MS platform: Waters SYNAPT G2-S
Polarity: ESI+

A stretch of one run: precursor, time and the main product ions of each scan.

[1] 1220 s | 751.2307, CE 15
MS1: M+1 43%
Peak m/z	RA
705.7202	38
665.5049	67
664.4529	59
650.3818	46
594.1433	43
566.4894	39
559.3158	50
521.4655	58
514.4072	64
496.2596	51
370.0272	41
367.3639	51
311.2954	49
256.2369	42
239.1431	42
236.1490	100
221.1530	70
169.1349	43
160.9026	54
143.0351	42
139.9197	38
139.9122	42

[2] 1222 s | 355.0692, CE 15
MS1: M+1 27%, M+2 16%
Peak m/z	RA
340.1997	17
340.1916	11
339.1883	27
324.3222	15
296.2964	11
285.0104	15
279.2484	12
269.0122	12
268.9924	38
268.0045	21
266.9975	100
252.9484	14
251.9687	37
250.9756	24
250.9648	85
226.0098	19
208.2112	13
206.9948	15
133.0969	11
123.0594	15
120.9868	12
107.0841	11

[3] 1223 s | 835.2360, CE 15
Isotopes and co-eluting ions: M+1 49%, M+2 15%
Peak m/z	RA
835.2386	31
451.4245	43
433.0883	19
416.0341	22
403.9791	24
402.9779	20
358.0692	38
357.0686	81
356.0709	100
355.0750	32
355.0693	85
341.0166	39
283.0485	48
282.0491	67
281.0525	67
267.9941	31
266.9968	51
222.0888	36
221.0872	29
221.0824	76
207.0338	17
147.0651	24

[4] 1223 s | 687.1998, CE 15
Peak m/z	RA
431.0851	61
430.0888	22
357.0672	31
355.0703	18
344.0263	21
343.0143	100
342.0173	76
341.0250	19
341.0157	61
341.0079	22
268.9987	24
268.0021	27
266.9979	22
222.0867	41
221.0894	20
221.0832	69
209.0351	22
209.0266	21
207.0333	35
149.0627	22
147.0653	36
112.8956	24

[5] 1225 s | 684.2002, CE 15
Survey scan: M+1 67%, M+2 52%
Peak m/z	RA
684.2024	9
431.0883	16
430.0872	17
429.0893	38
429.0806	13
400.9842	14
357.0688	8
356.0688	12
355.0673	37
343.0164	22
342.0178	31
341.0174	100
324.9854	11
281.0525	17
281.0461	10
268.0000	8
266.9991	24
221.0843	41
208.0328	8
207.0325	39
149.0456	7
147.0647	20

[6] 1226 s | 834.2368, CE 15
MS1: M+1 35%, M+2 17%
Peak m/z	RA
834.2441	13
416.0362	9
357.0669	52
356.0691	100
355.0704	68
355.0642	31
343.0084	10
342.0182	22
341.0149	18
328.9640	14
283.0558	11
283.0487	10
282.0505	33
281.0510	76
268.9946	13
268.0035	12
266.9985	35
222.0851	23
221.0843	66
207.0311	20
147.0639	10
123.9098	16

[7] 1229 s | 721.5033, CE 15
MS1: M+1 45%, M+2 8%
Peak m/z	RA
721.5129	100
710.1558	55
698.3989	41
592.9852	37
562.5894	41
488.3211	40
472.6848	37
449.4131	61
426.3744	45
391.2991	52
389.0948	55
339.2430	37
325.2157	41
299.2622	45
297.8423	37
291.2335	44
255.2349	59
175.8517	38
162.8988	41
114.8961	49
114.8914	38
113.0645	38

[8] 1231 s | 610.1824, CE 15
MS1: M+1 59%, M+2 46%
Peak m/z	RA
610.1846	7
415.0356	6
402.9794	6
401.9800	6
400.9845	33
384.9541	9
357.0662	12
356.0683	17
355.0680	100
326.9611	7
283.0512	8
282.0529	12
282.0462	11
281.0511	55
268.9947	9
267.9989	19
266.9992	67
250.9668	7
222.0867	9
221.0850	54
207.0328	13
147.0659	21

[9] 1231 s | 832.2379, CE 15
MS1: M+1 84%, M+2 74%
Peak m/z	RA
832.2422	12
415.0313	5
401.9844	7
400.9863	11
357.0684	7
356.0703	30
355.0701	100
341.0180	30
326.9703	6
283.0435	6
282.0524	14
281.0516	66
267.9986	5
266.9993	24
222.0869	5
221.0907	7
221.0840	38
208.0346	5
207.0355	9
207.0305	16
149.0438	6
147.0669	15

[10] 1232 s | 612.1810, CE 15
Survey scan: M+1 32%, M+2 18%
Peak m/z	RA
402.9809	23
401.9867	22
359.0637	24
358.0691	23
357.0692	85
356.0677	65
355.0704	54
326.9608	13
283.0525	20
282.0547	18
282.0456	21
281.0508	83
269.0021	16
268.9962	39
267.9987	43
267.9935	19
267.0011	100
222.0842	33
221.0839	63
149.0449	25
147.0674	21
112.8978	21

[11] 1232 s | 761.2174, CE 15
Peak m/z	RA
431.0825	18
417.0258	20
357.0736	20
355.0610	17
344.0186	18
344.0125	17
343.0161	36
342.0193	50
342.0092	25
328.9662	52
327.9631	19
284.0466	41
283.0565	21
283.0490	95
282.0570	46
282.0479	49
281.0487	100
268.9951	18
267.0030	25
223.0781	24
221.0850	71
147.0656	77

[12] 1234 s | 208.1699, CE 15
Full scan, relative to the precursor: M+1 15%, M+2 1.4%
Peak m/z	RA
208.1691	100
194.1510	5
193.1447	55
192.1384	80
179.1249	3
179.1169	3
178.1221	40
177.1134	20
176.1073	14
176.1019	3
166.1166	3
165.1145	4
163.0970	3
162.0903	14
151.0986	5
148.0771	8
123.0692	3
104.0514	3

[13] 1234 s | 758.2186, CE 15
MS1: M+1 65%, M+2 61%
Peak m/z	RA
758.2161	13
503.1100	8
430.0885	5
429.0830	7
415.0408	9
355.0709	16
343.0153	12
342.0176	9
341.0163	42
328.9582	5
326.9658	21
324.9824	6
299.0656	5
283.0482	14
282.0500	18
281.0508	100
266.9980	13
222.0871	6
221.0846	26
207.0348	16
149.0450	8
147.0662	31

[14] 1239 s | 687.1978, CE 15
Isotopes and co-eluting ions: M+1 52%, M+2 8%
Peak m/z	RA
687.1985	19
545.0817	28
432.0865	17
431.0872	29
431.0789	21
357.0620	21
356.0707	36
355.0694	18
345.0100	22
344.0186	26
343.0138	100
343.0045	23
342.0179	37
341.0191	65
283.0498	31
283.0430	25
282.0536	35
281.0584	18
281.0487	26
222.0842	29
221.0834	48
207.0304	26

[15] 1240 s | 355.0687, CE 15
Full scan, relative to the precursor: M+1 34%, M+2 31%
Peak m/z	RA
355.0644	6
339.1842	5
326.9670	11
324.9895	5
324.9797	8
298.0948	6
282.0424	8
268.9946	24
268.0055	9
267.9958	7
266.9977	100
260.1491	9
251.9720	21
251.9616	7
250.9683	54
233.0392	7
222.9333	6
212.1686	7
204.1346	6
173.9333	6
161.9021	8
147.0933	12

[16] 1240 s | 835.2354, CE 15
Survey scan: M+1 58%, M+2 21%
Peak m/z	RA
835.2258	50
431.0936	20
430.0855	32
358.0644	65
357.0659	98
356.0698	93
355.0695	94
355.0603	22
341.0172	22
326.9633	18
283.0502	53
283.0418	19
282.0537	57
281.0502	100
269.9957	18
268.9956	42
266.9971	36
223.0805	33
222.0815	21
221.0834	31
207.0331	27
147.0654	30

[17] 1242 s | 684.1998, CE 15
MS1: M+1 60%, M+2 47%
Peak m/z	RA
684.1992	17
431.0888	11
430.0881	28
429.0882	72
400.9834	16
356.0677	15
355.0693	43
343.0143	18
342.0165	51
341.0168	100
325.9890	8
324.9856	13
281.0490	29
267.9976	10
267.0003	36
222.0861	11
221.0838	52
208.0333	9
207.0320	46
149.0432	8
147.0660	32
112.8951	8

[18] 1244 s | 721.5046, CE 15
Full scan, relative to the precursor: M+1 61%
Peak m/z	RA
721.5107	97
714.4329	89
695.5586	50
693.3885	45
659.4850	75
635.4152	59
552.8034	45
550.3765	50
521.1371	70
501.1682	43
443.3343	43
396.3952	45
387.0253	46
382.7761	41
291.2262	78
234.0266	66
177.1157	68
176.8766	43
176.8716	100
149.0331	43
112.8964	61
109.0273	66

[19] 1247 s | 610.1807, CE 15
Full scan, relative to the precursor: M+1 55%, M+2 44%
Peak m/z	RA
401.9811	13
400.9838	26
357.0646	15
356.0725	14
356.0647	11
355.0693	100
326.9643	11
285.0084	6
283.2618	6
283.0494	13
282.0516	13
281.0495	51
268.9989	10
268.0056	6
268.0000	12
266.9987	78
265.0229	7
250.9708	6
222.0809	7
221.0835	42
149.0438	12
147.0661	17

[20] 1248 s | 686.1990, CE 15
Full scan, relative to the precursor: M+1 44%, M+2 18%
Peak m/z	RA
431.0850	59
430.0811	36
429.0847	28
401.9825	42
356.0692	34
355.0698	51
344.0163	34
343.0156	80
342.0232	42
342.0132	63
341.0159	100
324.9886	28
281.0484	49
268.9988	31
267.0022	59
223.0830	33
222.0855	40
221.0822	56
208.0331	36
207.0324	87
149.0456	29
147.0664	54

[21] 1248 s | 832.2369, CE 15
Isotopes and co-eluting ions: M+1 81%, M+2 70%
Peak m/z	RA
832.2407	11
429.0903	7
415.0339	16
400.9783	7
357.0713	20
356.0698	27
355.0682	100
342.0206	9
341.0182	27
326.9631	16
283.0531	6
282.0510	21
281.0517	59
281.0459	29
267.0055	7
266.9964	28
222.0803	8
221.0838	45
207.0364	9
207.0286	11
149.0456	5
147.0653	15

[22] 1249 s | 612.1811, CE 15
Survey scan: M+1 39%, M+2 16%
Peak m/z	RA
603.6575	22
402.9849	47
402.9743	30
357.0655	83
357.0550	20
356.0769	41
356.0625	50
355.0679	91
284.0497	27
283.0513	24
282.0580	24
282.0471	59
281.0498	63
269.9934	21
269.0012	29
267.9945	49
266.9978	100
222.0814	20
221.0880	40
221.0818	43
147.0653	47
112.8967	33

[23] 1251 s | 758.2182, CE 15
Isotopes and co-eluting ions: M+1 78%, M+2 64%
Peak m/z	RA
758.2115	9
505.1045	7
504.1088	7
431.0804	6
429.0868	23
415.0397	13
355.0679	20
343.0201	10
341.0161	48
327.9668	6
326.9713	7
326.9619	14
283.0479	15
282.0511	25
281.0502	100
266.9984	12
222.0830	8
221.0842	41
207.0364	10
207.0308	14
149.0448	9
147.0645	20

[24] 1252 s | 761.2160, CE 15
Peak m/z	RA
506.1066	13
505.1001	15
431.0784	16
417.0403	13
357.0682	20
343.0132	45
342.0143	26
341.0231	23
341.0148	15
326.9621	19
298.7266	15
283.0501	69
282.0494	44
281.0487	100
222.0891	24
221.0810	25
207.0329	18
149.1924	14
149.0630	14
148.0654	15
147.0665	19
132.0753	29

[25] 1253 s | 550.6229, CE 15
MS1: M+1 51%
Peak m/z	RA
550.6277	100
499.1692	1
496.2781	1
443.3234	1
433.2153	1
394.9898	1
329.0835	1
299.3524	3
299.3447	3
298.3529	4
298.3440	6
296.3326	2
265.2550	1
237.1183	2
234.0065	1
160.8837	1
137.0959	1
133.1628	1
114.8938	1
112.8972	1
112.0017	1
111.9578	18

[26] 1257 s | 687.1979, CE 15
Peak m/z	RA
687.2067	25
456.0044	67
431.0877	78
430.0903	34
357.0664	56
355.0710	21
345.0151	24
344.0159	27
343.0175	100
342.0206	95
341.0140	75
326.9843	26
283.0469	33
281.0534	25
268.9980	22
267.0022	34
222.0806	20
209.0269	49
207.0337	44
207.0280	23
149.0693	31
112.8942	26

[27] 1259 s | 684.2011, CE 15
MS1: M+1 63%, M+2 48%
Peak m/z	RA
684.2017	8
430.0943	9
430.0807	7
429.0873	45
401.9821	5
400.9844	10
355.0683	34
343.0153	20
342.0177	30
341.0159	100
325.9853	8
324.9842	9
282.0484	5
281.0504	32
267.9959	6
266.9989	25
234.7759	8
222.0805	9
221.0848	32
207.0322	35
149.0459	6
147.0660	22

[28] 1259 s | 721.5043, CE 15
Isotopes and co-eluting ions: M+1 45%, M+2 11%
Peak m/z	RA
700.0909	100
693.4745	47
689.2687	50
663.4592	60
631.9161	62
579.5417	62
572.1750	83
534.9072	77
461.8877	80
457.1269	50
440.3329	52
431.1239	50
375.3312	47
365.7070	75
351.2155	80
296.2978	45
289.0532	48
278.2842	48
254.8271	70
181.0606	60
169.0634	50
112.8964	98

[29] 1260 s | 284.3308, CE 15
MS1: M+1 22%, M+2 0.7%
Peak m/z	RA
284.3295	100
273.1305	2
268.0136	2
252.9650	4
252.9449	3
251.9882	3
250.9859	3
250.9669	5
228.1265	3
201.1049	4
199.9288	5
199.1523	3
199.0659	3
198.1286	4
190.1466	3
180.9613	4
164.0785	5
157.1763	4
134.0723	2
121.0893	2
112.0824	4
100.1144	2

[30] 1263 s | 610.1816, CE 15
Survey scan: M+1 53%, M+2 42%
Peak m/z	RA
415.0329	6
401.9833	6
400.9890	8
400.9772	12
384.9518	5
358.0688	6
357.0634	12
356.0697	42
355.0701	100
326.9670	6
283.0491	8
282.0467	6
281.0504	49
268.9987	9
268.0009	9
266.9988	61
265.0203	5
250.9669	5
222.0849	12
221.0844	47
149.0446	5
147.0658	12

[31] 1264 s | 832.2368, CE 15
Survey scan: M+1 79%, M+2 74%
Peak m/z	RA
832.2327	16
429.0906	7
415.0327	10
400.9883	9
357.0723	10
357.0599	13
356.0766	7
356.0703	22
355.0692	100
342.0182	10
341.0162	34
326.9637	6
283.0459	8
282.0545	18
281.0512	89
267.9968	6
266.9994	29
222.0895	7
222.0826	7
221.0841	46
207.0341	12
147.0667	9

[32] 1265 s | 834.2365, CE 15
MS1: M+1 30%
Peak m/z	RA
504.1038	18
358.0696	28
357.0770	16
357.0668	44
356.0705	70
355.0697	100
343.0162	25
343.0088	15
342.0183	26
341.0218	22
341.0133	13
326.9665	14
283.0495	30
282.0516	54
281.0500	91
268.9956	25
267.0018	30
266.9926	15
223.0810	15
222.0851	27
221.0848	55
207.0330	31

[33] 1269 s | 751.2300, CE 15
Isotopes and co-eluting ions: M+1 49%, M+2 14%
Peak m/z	RA
687.7900	7
684.9838	9
676.1490	9
654.1198	9
621.6752	7
551.3232	9
509.4466	7
507.4407	9
496.3925	8
474.3777	7
463.9070	8
450.2813	8
354.8378	7
324.3256	7
311.3304	7
281.2285	7
257.1274	9
194.8334	100
176.8742	26
144.9273	9
112.8923	10
108.8950	44

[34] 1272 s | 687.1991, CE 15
Peak m/z	RA
687.2006	29
432.0838	26
431.0873	82
357.0697	29
356.0720	24
355.0764	33
355.0674	41
344.0093	29
343.0143	100
342.0181	52
341.0181	93
283.0555	35
281.0513	31
269.0000	25
268.9877	24
268.0037	31
267.0005	44
222.0889	29
221.0849	45
207.0323	49
147.0667	57
112.8967	24

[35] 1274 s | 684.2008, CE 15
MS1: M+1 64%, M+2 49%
Peak m/z	RA
684.1949	13
621.6497	6
431.0868	15
430.0883	28
429.0868	59
400.9841	22
356.0692	17
355.0764	10
355.0688	33
343.0172	19
342.0164	29
341.0172	100
324.9827	11
282.0525	7
281.0509	25
266.9975	35
222.0838	12
221.0847	41
208.0337	8
207.0332	30
149.0446	9
147.0659	21

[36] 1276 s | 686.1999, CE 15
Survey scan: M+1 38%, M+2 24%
Peak m/z	RA
686.1971	22
431.0859	82
430.0826	20
429.0870	32
356.0725	20
355.0726	21
343.0175	90
342.0236	35
342.0134	44
341.0183	100
324.9891	21
282.0522	17
281.0521	22
268.0021	18
267.0015	36
222.0860	30
221.0838	56
209.0321	19
208.0337	17
207.0311	40
147.0685	28
147.0637	23

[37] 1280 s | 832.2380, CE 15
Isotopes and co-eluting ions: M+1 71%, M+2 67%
Peak m/z	RA
832.2336	16
431.0118	14
430.0948	8
429.0876	7
415.0311	11
400.9834	16
357.0676	15
356.0694	43
355.0725	54
355.0643	51
342.0193	7
341.0150	23
326.9665	9
283.0476	11
282.0491	15
281.0508	100
267.0042	10
266.9984	31
222.0835	8
221.0851	46
207.0334	13
147.0659	19

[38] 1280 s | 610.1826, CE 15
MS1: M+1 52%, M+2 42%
Peak m/z	RA
610.1882	6
415.0366	7
401.9837	10
400.9861	19
400.9763	8
384.9557	6
357.0635	17
356.0691	46
355.0684	100
326.9622	10
283.0508	6
282.0558	8
282.0467	10
281.0511	64
268.9970	10
268.0034	14
267.9952	16
266.9984	76
222.0835	9
221.0838	65
149.0447	14
147.0666	23

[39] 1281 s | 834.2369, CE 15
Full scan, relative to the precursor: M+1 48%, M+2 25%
Peak m/z	RA
834.2441	14
808.5887	12
417.0306	12
416.0363	14
358.0680	11
357.0681	19
357.0603	11
356.0697	74
355.0702	79
341.0175	21
326.9668	16
283.0524	9
283.0449	18
282.0515	30
281.0506	100
268.9929	17
268.0016	19
266.9958	25
222.0844	16
221.0830	65
207.0323	18
147.0659	22

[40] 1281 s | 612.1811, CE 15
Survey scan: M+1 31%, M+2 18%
Peak m/z	RA
460.0457	100
402.9849	14
400.9921	10
358.0670	16
357.0690	32
356.0703	57
355.0750	10
355.0660	28
327.9705	10
284.0506	8
283.0493	27
281.0524	22
281.0458	17
269.9960	8
268.9968	35
267.9994	38
266.9987	42
221.0886	15
219.0587	7
208.0320	14
207.0319	10
147.0655	23

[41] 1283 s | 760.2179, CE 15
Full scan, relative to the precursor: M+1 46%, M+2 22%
Peak m/z	RA
760.2127	13
504.1086	14
431.0916	9
416.0319	13
356.0686	10
355.0771	9
355.0661	11
343.0142	15
342.0179	28
341.0182	42
327.9679	12
326.9671	19
284.0486	10
283.0489	45
282.0523	51
281.0501	100
267.0000	14
223.0785	10
222.0834	22
221.0831	33
207.0320	21
147.0651	25

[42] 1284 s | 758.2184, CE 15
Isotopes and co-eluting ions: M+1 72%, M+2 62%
Peak m/z	RA
758.2166	9
503.1044	11
429.0844	17
417.0329	5
415.0371	15
356.0699	10
355.0681	19
343.0154	9
342.0170	14
341.0187	55
326.9631	13
283.0496	17
282.0541	17
282.0471	9
281.0506	100
267.0010	6
266.9933	6
221.0843	36
207.0323	30
149.0455	6
148.0666	5
147.0665	25

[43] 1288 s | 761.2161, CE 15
Peak m/z	RA
761.2243	14
431.0836	13
417.0299	17
357.0618	29
344.0212	15
343.0122	34
342.0175	35
341.0189	46
328.9643	24
327.9599	15
284.0477	18
283.0473	58
282.0514	77
281.0557	26
281.0486	51
281.0420	23
222.0826	16
221.0848	43
207.0350	24
148.0692	15
147.0649	17
106.8534	100

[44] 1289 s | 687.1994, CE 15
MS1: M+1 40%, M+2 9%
Peak m/z	RA
687.1957	16
432.0870	27
429.0833	12
357.0691	16
356.0670	18
355.0702	18
344.0221	16
344.0124	21
343.0168	68
342.0191	20
342.0113	14
341.0155	38
283.0467	14
281.0513	12
268.9946	14
266.9934	13
221.0861	35
209.0315	21
207.0329	25
149.0448	14
147.0638	17
134.0637	100

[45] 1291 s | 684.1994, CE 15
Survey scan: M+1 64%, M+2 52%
Peak m/z	RA
684.2006	12
431.0794	10
430.0880	28
429.0871	62
400.9864	13
357.0664	8
356.0682	12
355.0706	42
343.0138	23
342.0237	8
342.0157	27
341.0168	100
324.9904	10
324.9829	8
281.0506	28
267.9996	12
266.9981	34
221.0840	41
208.0296	9
207.0310	38
149.0458	9
147.0661	26

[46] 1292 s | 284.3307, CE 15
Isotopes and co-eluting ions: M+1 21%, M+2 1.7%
Peak m/z	RA
284.3303	100
269.1598	2
269.1323	3
265.1925	3
251.9830	3
250.9631	3
241.2309	2
241.0750	2
240.2365	5
240.2281	3
232.2065	4
222.9396	5
207.9998	5
201.0922	3
196.8565	2
178.9686	3
152.8305	2
131.0728	2
128.0627	2
122.0701	5
121.0417	3
100.0751	3

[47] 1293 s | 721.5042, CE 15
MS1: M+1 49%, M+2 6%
Peak m/z	RA
721.4949	19
706.7109	15
706.5052	14
705.5151	14
697.4636	15
687.5651	14
652.4774	29
595.7036	17
516.7335	13
515.1506	37
416.7782	14
404.7877	15
327.2328	15
283.2698	29
235.1367	14
200.0491	100
176.8772	40
137.1313	19
135.0812	17
128.0701	23
121.9228	17
112.8940	32

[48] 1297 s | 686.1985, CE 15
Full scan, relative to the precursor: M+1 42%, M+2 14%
Peak m/z	RA
686.2008	11
432.0922	12
431.0834	52
430.0900	35
430.0822	17
429.0846	24
357.0610	15
356.0645	13
355.0704	23
344.0153	26
343.0131	100
342.0146	68
341.0161	99
283.0489	15
282.0537	12
267.9956	17
267.0005	17
221.0855	28
209.0296	14
208.0316	13
207.0316	32
147.0661	24

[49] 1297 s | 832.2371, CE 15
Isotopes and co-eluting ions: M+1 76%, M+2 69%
Peak m/z	RA
832.2333	9
429.0928	8
417.0344	5
415.0393	7
415.0323	6
401.9829	5
400.9821	15
357.0721	8
356.0688	31
355.0692	100
341.0155	32
326.9655	13
283.0491	7
282.0516	21
281.0510	67
268.9960	8
267.9970	9
266.9990	34
222.0854	12
221.0851	53
207.0303	11
147.0654	23

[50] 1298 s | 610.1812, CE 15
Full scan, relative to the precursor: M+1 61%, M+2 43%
Peak m/z	RA
610.1826	9
402.9753	7
401.9867	6
400.9838	29
384.9499	9
357.0726	13
357.0638	10
356.0704	30
356.0611	7
355.0692	100
326.9667	8
283.0480	7
282.0494	15
281.0499	64
268.9915	8
267.9966	19
266.9991	90
223.0850	7
222.0832	6
221.0822	47
149.0455	13
147.0667	24

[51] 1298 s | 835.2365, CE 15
Peak m/z	RA
835.2457	14
429.0915	22
402.9781	14
358.0639	26
357.0673	100
356.0689	28
355.0751	37
355.0668	88
343.0173	18
328.9633	16
283.0471	57
281.0508	81
269.9987	20
268.9925	32
268.0027	20
266.9991	37
223.0968	14
223.0814	29
222.0850	29
221.0900	26
221.0834	61
147.0658	37

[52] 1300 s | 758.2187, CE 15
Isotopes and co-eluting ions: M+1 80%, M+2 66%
Peak m/z	RA
758.2195	9
505.0990	5
504.1049	12
503.1101	10
429.0881	12
417.0324	5
415.0339	16
355.0696	20
343.0121	6
342.0191	19
341.0173	59
326.9671	23
283.0501	17
282.0521	26
281.0509	100
266.9957	8
265.0192	8
221.0839	22
207.0331	17
207.0273	9
149.0456	8
147.0657	28

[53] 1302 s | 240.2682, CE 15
Peak m/z	RA
240.2662	100
227.0793	25
215.0933	20
209.0696	44
198.0912	27
196.1040	33
194.1513	22
194.1244	18
190.9978	30
187.7767	35
185.1208	18
181.1675	33
181.0952	17
168.0751	23
153.0712	19
152.1261	27
142.0527	27
141.0723	24
140.9693	39
134.9389	21
125.0704	22
110.0705	35

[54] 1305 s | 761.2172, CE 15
Peak m/z	RA
761.2125	32
505.1008	13
416.0354	12
415.0363	17
356.0688	13
355.0668	19
343.0187	29
343.0070	11
342.0244	14
342.0156	16
341.0163	27
341.0086	11
299.0597	15
283.0477	73
282.0533	49
281.0500	100
268.9910	15
223.0814	15
221.0858	25
209.0288	15
149.0482	14
147.0666	15

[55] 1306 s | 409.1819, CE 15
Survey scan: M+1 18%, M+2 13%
Peak m/z	RA
409.1817	100
394.3429	8
394.3141	8
356.3045	7
327.0746	7
306.0571	9
296.2420	12
282.1673	9
268.2652	8
266.1597	7
264.9168	8
257.2256	7
254.1925	7
238.1604	10
215.2547	11
211.1505	8
192.1539	8
181.0958	7
177.8746	8
165.0658	8
152.0587	7
108.0824	8

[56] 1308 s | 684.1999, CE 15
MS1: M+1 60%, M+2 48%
Peak m/z	RA
445.7942	8
431.0859	17
430.0902	17
429.0860	58
400.9818	15
357.0659	8
356.0659	9
355.0680	32
343.0138	18
342.0226	10
342.0167	23
341.0161	100
324.9871	11
281.0505	27
267.9972	9
266.9991	26
222.0854	11
221.0835	39
207.0322	39
149.0445	11
147.0683	12
147.0631	12

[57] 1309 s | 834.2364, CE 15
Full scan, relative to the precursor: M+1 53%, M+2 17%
Peak m/z	RA
834.2373	14
415.0274	10
400.9849	10
358.0676	27
357.0659	50
356.0731	55
355.0691	100
343.0131	18
342.0205	11
341.0217	15
341.0101	20
327.9679	8
283.0473	46
282.0543	27
282.0453	15
281.0491	71
267.9982	16
266.9991	34
222.0819	12
221.0844	65
207.0315	31
149.0434	11

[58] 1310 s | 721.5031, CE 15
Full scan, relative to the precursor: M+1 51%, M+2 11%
Peak m/z	RA
721.5042	45
704.4789	20
694.5849	19
622.0124	34
619.5779	20
606.6093	18
592.5457	21
579.5306	20
539.5126	20
490.0575	18
352.7486	38
325.2040	22
313.2712	20
289.2190	19
227.1306	24
176.8739	100
172.8509	40
154.1236	19
114.8939	45
112.8949	77
107.1008	90
102.0200	18

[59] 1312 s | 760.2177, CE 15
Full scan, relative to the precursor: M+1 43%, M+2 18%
Peak m/z	RA
760.2207	28
505.1075	15
431.0852	16
417.0362	13
416.0327	21
356.0739	18
356.0633	17
355.0668	17
343.0147	29
342.0160	39
341.0156	59
326.9658	23
283.0492	54
282.0509	100
281.0520	94
281.0461	39
222.0835	12
221.0847	58
207.0320	47
189.1170	15
149.0432	14
147.0658	51

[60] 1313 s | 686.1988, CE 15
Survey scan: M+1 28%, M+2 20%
Peak m/z	RA
431.0855	58
430.0862	57
429.0912	27
429.0822	18
357.0723	21
357.0635	30
356.0704	44
355.0649	17
343.0137	100
342.0173	96
341.0171	77
324.9872	18
282.0536	22
281.0508	29
267.0009	26
223.0878	20
222.0836	29
221.0827	51
208.0318	24
207.0355	16
207.0299	20
147.0649	34
